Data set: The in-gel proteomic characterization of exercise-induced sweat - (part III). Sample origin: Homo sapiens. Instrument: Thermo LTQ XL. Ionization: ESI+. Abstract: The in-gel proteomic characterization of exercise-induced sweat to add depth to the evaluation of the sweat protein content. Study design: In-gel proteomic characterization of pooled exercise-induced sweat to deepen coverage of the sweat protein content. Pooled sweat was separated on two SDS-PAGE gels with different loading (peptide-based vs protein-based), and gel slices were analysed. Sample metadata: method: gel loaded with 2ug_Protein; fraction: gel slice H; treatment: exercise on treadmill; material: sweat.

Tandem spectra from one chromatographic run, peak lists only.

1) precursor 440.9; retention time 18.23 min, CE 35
423.1 100
424.1 80
424.9 46
159.0 29
326.9 20
346.9 19
327.9 18
400.9 17
347.9 13
432.4 12

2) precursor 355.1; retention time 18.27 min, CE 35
267.0 100
284.9 17
339.1 4
337.1 2

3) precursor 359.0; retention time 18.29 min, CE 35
341.0 100
270.0 33
269.0 21
271.1 10
327.0 7
268.1 7
350.4 5
288.1 5
342.1 5
265.0 3

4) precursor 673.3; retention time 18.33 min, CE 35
559.3 100
655.4 48
654.3 22
656.4 14
439.3 10
613.1 10
653.2 9
340.3 7
322.3 7
444.4 6

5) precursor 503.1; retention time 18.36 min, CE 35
281.0 100
415.1 28
485.0 19
341.0 11
221.2 9
493.6 7
298.8 7
484.3 7
409.0 7
467.1 6

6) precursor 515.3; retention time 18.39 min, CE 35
498.4 100
481.4 61
257.2 60
175.2 51
480.4 44
242.1 40
497.2 34
341.2 22
274.2 16
367.2 13

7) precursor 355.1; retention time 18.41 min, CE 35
267.0 100
285.0 15
339.1 4

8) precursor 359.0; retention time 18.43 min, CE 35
341.0 100
270.0 24
269.0 18
327.0 11
350.0 9
271.1 8
268.1 7
341.9 5
288.0 4
343.0 3

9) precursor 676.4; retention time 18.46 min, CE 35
658.5 100
502.4 37
258.3 35
530.4 34
270.2 34
276.2 32
389.3 31
561.8 30
512.4 26
657.3 23

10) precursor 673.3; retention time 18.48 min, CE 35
559.6 100
655.4 81
558.9 55
654.5 43
613.3 26
439.3 17
656.2 17
663.8 13
340.2 11
653.5 10

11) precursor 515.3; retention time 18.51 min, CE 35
498.4 100
481.3 65
257.2 63
175.2 55
480.3 48
497.6 44
242.1 41
274.2 22
341.3 18
367.4 13

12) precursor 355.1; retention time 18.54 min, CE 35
267.0 100
284.9 19
339.1 4
337.0 2
269.0 2

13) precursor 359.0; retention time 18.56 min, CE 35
341.0 100
270.0 26
269.1 13
268.3 10
270.9 9
327.1 8
342.1 5
329.2 4
288.0 4
343.0 4

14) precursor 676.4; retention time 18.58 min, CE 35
658.5 100
258.3 40
502.4 34
530.4 30
389.3 29
276.1 29
512.2 26
562.3 25
401.2 24
288.0 21

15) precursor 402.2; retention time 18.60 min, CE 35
384.3 100
385.4 46
386.3 26
387.1 26
175.1 22
367.3 20
383.5 14
366.3 6
368.3 6
309.0 6

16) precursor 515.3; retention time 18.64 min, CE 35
498.4 100
257.1 61
481.4 52
175.2 42
480.4 38
242.2 37
497.4 35
341.2 20
274.2 18
385.3 12

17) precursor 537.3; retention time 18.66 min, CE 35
519.4 100
477.3 52
381.3 25
518.8 14
520.4 5
282.2 2

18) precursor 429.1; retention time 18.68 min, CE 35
341.0 100
358.6 12
411.1 7
319.0 4
357.6 2

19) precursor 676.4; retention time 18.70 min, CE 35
658.6 100
502.3 41
657.7 37
276.2 34
389.3 33
512.3 30
258.2 26
270.0 25
399.2 21
287.9 21

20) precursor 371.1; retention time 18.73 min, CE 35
355.1 100
353.0 11
282.0 4
147.0 3
283.1 3
281.0 3
129.0 3
276.9 2

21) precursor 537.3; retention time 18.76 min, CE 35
519.4 100
477.3 50
381.3 23
520.5 4
478.4 2

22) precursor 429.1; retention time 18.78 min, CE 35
341.0 100
358.7 9
411.0 6
318.9 6
357.9 4
410.3 2
334.9 2

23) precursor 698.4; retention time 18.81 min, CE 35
570.4 100
680.4 16
552.3 14
584.0 6
679.5 5
688.9 5
684.2 4
668.6 4
395.4 3
423.2 3

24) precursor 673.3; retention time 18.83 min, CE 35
559.5 100
655.5 70
654.5 48
558.8 27
656.4 20
439.4 13
613.4 13
663.5 12
340.4 10
637.5 9

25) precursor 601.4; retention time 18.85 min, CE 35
583.4 100
431.3 65
566.5 32
370.4 30
486.9 29
398.4 25
589.6 20
437.3 20
427.4 19
590.5 17

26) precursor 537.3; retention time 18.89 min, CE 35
519.4 100
477.4 40
381.3 22
476.7 6
520.3 5
478.4 2

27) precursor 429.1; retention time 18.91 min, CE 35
341.0 100
358.9 6
411.1 6
319.0 5
358.3 4
357.7 3

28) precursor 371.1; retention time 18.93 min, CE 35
355.2 100
353.1 9
354.6 7
282.1 6
352.4 4
259.0 4
129.0 3
146.9 3
281.1 3
277.0 3

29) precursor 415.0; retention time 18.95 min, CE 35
327.0 100
344.8 13
397.1 12
396.3 7
300.9 6
399.2 5
320.9 3

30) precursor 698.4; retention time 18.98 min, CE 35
570.4 100
680.3 19
552.5 10
681.1 9
584.3 6
668.5 4
662.7 3
562.0 3
441.4 2
637.2 2

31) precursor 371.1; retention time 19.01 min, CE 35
355.1 100
353.1 11
282.1 4
352.5 3
259.0 3
147.0 3
129.0 2

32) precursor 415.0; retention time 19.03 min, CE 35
327.0 100
344.8 10
397.1 8
396.3 7
301.0 6
399.1 4
320.8 2
373.8 2
398.1 2

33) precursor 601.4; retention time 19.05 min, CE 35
583.1 100
431.4 60
583.9 53
592.1 49
370.2 27
486.9 26
566.5 25
398.2 24
299.2 24
437.3 23

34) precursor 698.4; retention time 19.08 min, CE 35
570.4 100
680.3 25
552.3 8
688.8 5
583.6 5
668.5 4
423.3 4
584.3 4
679.4 4
681.2 3

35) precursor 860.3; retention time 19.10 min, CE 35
691.5 100
842.4 67
843.5 20
626.3 18
745.7 17
841.2 15
505.3 11
562.5 10
825.4 10
734.4 9

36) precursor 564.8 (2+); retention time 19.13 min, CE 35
513.4 100
628.4 90
814.5 27
483.2 25
598.3 21
546.8 19
246.1 17
757.5 15
865.4 14
885.5 14

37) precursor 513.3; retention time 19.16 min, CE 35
496.4 100
495.4 60
339.2 42
311.2 36
268.1 36
175.1 30
453.5 29
479.5 24
356.3 15
155.0 10

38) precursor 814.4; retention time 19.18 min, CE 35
513.4 100
628.6 4
496.4 3
796.7 3

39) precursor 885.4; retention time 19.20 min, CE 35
513.4 100
867.4 4
496.4 3
628.5 2

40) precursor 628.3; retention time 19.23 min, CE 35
513.4 100
610.6 5
609.8 4
618.7 3

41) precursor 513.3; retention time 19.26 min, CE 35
496.4 100
495.3 59
339.3 35
175.1 33
268.1 32
311.2 32
453.4 26
479.4 17
356.2 12
338.6 10

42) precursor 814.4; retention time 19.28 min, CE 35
513.4 100
628.5 3
796.6 2

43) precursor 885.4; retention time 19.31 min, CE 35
513.4 100
867.6 4
866.7 4
495.4 3
628.5 3
496.4 2
868.6 2

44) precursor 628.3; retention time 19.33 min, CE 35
513.4 100
610.5 5
609.8 3
619.1 3
618.1 3
609.2 2

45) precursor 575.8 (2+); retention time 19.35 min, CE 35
567.1 100
513.4 94
638.3 76
620.3 20
514.4 20
558.1 17
639.4 15
511.6 13
557.1 11
566.2 10

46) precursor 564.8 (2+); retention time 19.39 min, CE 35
513.3 100
628.5 89
814.5 30
483.1 23
546.9 22
598.3 22
246.2 18
885.5 15
616.3 12
354.1 12

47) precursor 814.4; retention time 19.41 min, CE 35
513.4 100
628.5 3

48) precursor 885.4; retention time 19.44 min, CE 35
513.4 100
496.4 3
867.9 3
866.8 3
628.4 2

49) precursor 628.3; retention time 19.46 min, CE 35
513.4 100
610.5 7
618.7 3
609.8 3
609.2 2

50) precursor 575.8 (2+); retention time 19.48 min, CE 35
513.4 100
638.3 85
566.8 81
567.5 36
514.5 24
620.3 21
557.7 20
639.4 19
558.6 14
511.3 10

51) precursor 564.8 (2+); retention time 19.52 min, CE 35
513.4 100
628.5 91
814.5 33
546.7 27
483.1 24
598.3 20
246.1 18
885.6 15
865.3 13
354.1 12

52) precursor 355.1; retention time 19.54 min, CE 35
267.0 100
284.9 17
337.0 6
339.2 4

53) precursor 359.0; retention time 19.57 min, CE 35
341.0 100
270.0 27
269.2 16
174.9 13
327.0 8
268.1 8
271.0 7
342.2 7
287.9 7
324.4 6

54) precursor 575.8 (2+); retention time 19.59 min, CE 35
513.4 100
566.9 95
638.3 81
558.2 26
514.4 19
567.5 19
639.4 15
557.1 15
620.4 14
515.3 11

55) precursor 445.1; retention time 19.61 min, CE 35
429.2 100
427.1 32
341.1 24
428.4 21
436.5 13
426.2 10
350.9 8
330.9 7
435.6 5
408.2 3

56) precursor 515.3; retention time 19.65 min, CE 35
498.5 100
497.6 75
481.5 72
257.2 71
480.4 65
175.1 63
242.1 49
496.8 38
341.3 29
274.2 19

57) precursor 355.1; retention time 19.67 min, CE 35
267.0 100
285.0 18
337.1 5
339.1 5

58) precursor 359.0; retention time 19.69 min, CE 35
341.0 100
270.0 26
269.0 22
342.3 15
340.2 12
175.0 11
271.0 10
324.1 8
264.9 8
327.1 7

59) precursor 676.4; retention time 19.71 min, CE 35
658.5 100
502.5 32
530.4 24
389.2 22
258.2 22
276.2 19
562.1 18
270.0 17
512.4 17
657.4 14

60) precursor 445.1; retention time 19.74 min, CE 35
429.1 100
341.0 25
427.1 23
428.3 17
426.4 9
436.0 9
351.1 9
409.0 7
331.2 6
413.5 4

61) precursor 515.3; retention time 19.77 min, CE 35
498.4 100
497.4 68
257.1 58
175.0 53
481.4 53
480.4 49
242.2 42
496.4 25
341.3 19
274.3 17

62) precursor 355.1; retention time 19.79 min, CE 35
267.0 100
285.1 14
336.9 6
339.2 4
284.4 2

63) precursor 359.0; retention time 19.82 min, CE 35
341.1 100
270.1 31
269.1 25
340.5 16
271.0 10
342.2 10
327.1 10
175.2 9
268.1 9
358.9 7

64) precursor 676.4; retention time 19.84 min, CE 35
658.5 100
502.5 38
512.3 31
276.2 30
389.2 30
270.2 28
258.3 28
287.9 23
657.8 23
399.2 21

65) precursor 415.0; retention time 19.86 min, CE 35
327.0 100
344.8 13
397.0 9
396.3 8
399.1 6
301.0 4
406.3 3
397.9 3
373.9 2

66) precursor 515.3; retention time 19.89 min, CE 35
498.4 100
497.5 63
481.5 52
175.2 49
242.0 45
257.4 45
480.4 40
496.6 27
341.2 19
274.3 15

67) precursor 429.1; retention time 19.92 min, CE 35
341.0 100
411.0 7
358.3 6
318.9 6
358.9 5

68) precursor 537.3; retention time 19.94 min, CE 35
519.5 100
477.4 51
381.3 27
518.8 16
520.4 7
476.4 4
478.4 2
423.1 2
282.3 2

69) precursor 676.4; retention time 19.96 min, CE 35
658.4 100
502.3 44
258.1 34
512.3 28
276.3 27
270.0 26
389.5 25
401.2 23
530.4 23
628.5 23

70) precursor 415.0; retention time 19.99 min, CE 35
327.0 100
344.9 11
397.1 8
396.3 7
300.9 5
399.1 3
344.2 2
374.0 2

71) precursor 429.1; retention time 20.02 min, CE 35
341.0 100
358.7 10
411.1 8
318.9 5
357.7 3
410.4 3

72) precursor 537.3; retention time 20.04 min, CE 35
519.5 100
477.4 38
381.3 23
518.8 14
476.8 8
520.4 6
478.3 3
528.5 2
442.8 2
495.6 2

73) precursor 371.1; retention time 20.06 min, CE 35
355.1 100
353.2 12
352.6 6
282.1 5
283.2 5
146.9 3
281.1 3
259.0 2
129.0 2

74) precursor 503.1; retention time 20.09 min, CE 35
281.1 100
415.1 24
485.0 19
341.1 14
221.1 8
298.9 8
493.7 7
484.2 6
483.1 5
467.1 5

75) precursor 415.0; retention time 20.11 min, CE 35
327.0 100
344.8 12
397.1 9
396.4 7
301.0 5
399.2 4
320.9 3
405.6 2

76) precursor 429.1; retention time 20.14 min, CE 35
341.1 100
358.6 12
319.1 7
411.1 6
410.5 4
334.9 2

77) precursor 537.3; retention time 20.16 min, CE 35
519.5 100
477.4 54
381.4 22
518.8 16
520.5 5
528.1 3
478.4 3
423.1 2
493.7 2
380.8 2

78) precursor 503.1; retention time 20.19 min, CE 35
281.1 100
415.1 33
485.1 16
341.2 10
484.3 10
221.1 10
298.7 9
486.2 9
493.5 7
408.9 5

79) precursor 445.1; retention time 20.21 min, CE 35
429.1 100
428.0 33
427.0 33
341.0 27
436.6 10
350.9 7
408.9 6
435.6 5
330.9 4
426.2 4

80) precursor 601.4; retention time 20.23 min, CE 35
583.5 100
431.5 86
591.7 65
582.6 45
592.7 39
486.8 38
566.5 32
370.4 29
586.1 26
299.3 26

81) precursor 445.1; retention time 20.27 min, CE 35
429.1 100
426.9 39
428.2 34
341.1 23
436.2 10
437.0 9
351.2 8
350.6 7
331.2 5
409.1 4

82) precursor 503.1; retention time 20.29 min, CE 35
281.0 100
415.0 33
485.1 19
486.1 11
484.4 10
221.1 10
483.2 9
341.1 9
298.6 8
409.1 6

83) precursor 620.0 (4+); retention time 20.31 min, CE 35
605.1 100
611.5 35
602.5 22
601.6 22
607.1 20
739.6 20
771.9 19
711.9 19
600.7 16
790.3 16

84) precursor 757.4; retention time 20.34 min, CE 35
513.4 100
739.4 12
738.3 5
628.3 5
740.3 4
736.7 3
643.1 3
721.3 3
712.7 2
734.8 2

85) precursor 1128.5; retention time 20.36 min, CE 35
1110.6 100
513.5 95
1107.2 5
999.9 5
1070.1 5
862.0 4
1111.6 4
1088.6 4
1108.1 3
1113.3 3

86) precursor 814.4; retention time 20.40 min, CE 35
513.5 100
795.6 4
628.6 3
496.4 3
796.5 3

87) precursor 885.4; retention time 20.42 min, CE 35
513.5 100
867.4 4
496.3 3
868.4 3
770.9 2
872.9 2

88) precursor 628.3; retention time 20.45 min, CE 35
513.4 100
610.5 7
609.7 3
618.2 2
619.1 2
592.5 2

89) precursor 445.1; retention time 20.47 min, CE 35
429.1 100
428.1 46
427.0 33
341.1 14
336.2 6
330.9 5
409.6 5
351.0 5
436.6 4
423.5 3

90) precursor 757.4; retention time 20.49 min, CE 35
513.4 100
739.6 12
738.8 9
740.7 5
642.9 4
628.5 3
723.2 3
732.1 3
726.1 3
737.4 3

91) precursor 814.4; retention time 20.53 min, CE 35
513.4 100
628.5 4
796.3 2
496.4 2
795.4 2

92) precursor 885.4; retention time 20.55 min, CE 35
513.4 100
866.9 6
628.6 4
867.8 3
868.6 3
854.6 3
496.5 2
495.5 2

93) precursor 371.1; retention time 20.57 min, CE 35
355.0 100
353.0 15
282.1 5
352.4 5
147.0 3
283.1 3
259.0 3
129.0 2

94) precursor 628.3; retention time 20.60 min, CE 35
513.4 100
610.7 7
609.9 5
609.2 3
611.7 3
618.1 2
619.0 2
514.2 2

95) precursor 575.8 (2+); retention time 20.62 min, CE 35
567.0 100
513.3 90
638.3 70
557.3 31
558.3 30
461.0 22
620.4 19
514.4 13
639.4 12
556.4 9

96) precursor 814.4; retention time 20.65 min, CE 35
513.4 100
628.5 3
797.3 3
496.6 2
495.6 2

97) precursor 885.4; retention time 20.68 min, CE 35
513.4 100
867.5 6
495.5 3
866.5 3
628.2 2
496.5 2

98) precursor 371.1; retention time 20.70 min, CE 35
355.2 100
354.5 18
353.1 14
352.4 6
259.1 4
128.9 3
281.0 3
283.1 3
147.0 3
282.0 3

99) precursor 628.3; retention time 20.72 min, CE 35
513.4 100
610.1 14
618.7 5
611.2 4

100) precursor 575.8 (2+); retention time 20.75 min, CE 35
567.0 100
513.4 65
638.4 45
558.1 41
557.2 24
461.2 21
514.4 17
620.3 15
738.5 13
639.3 10
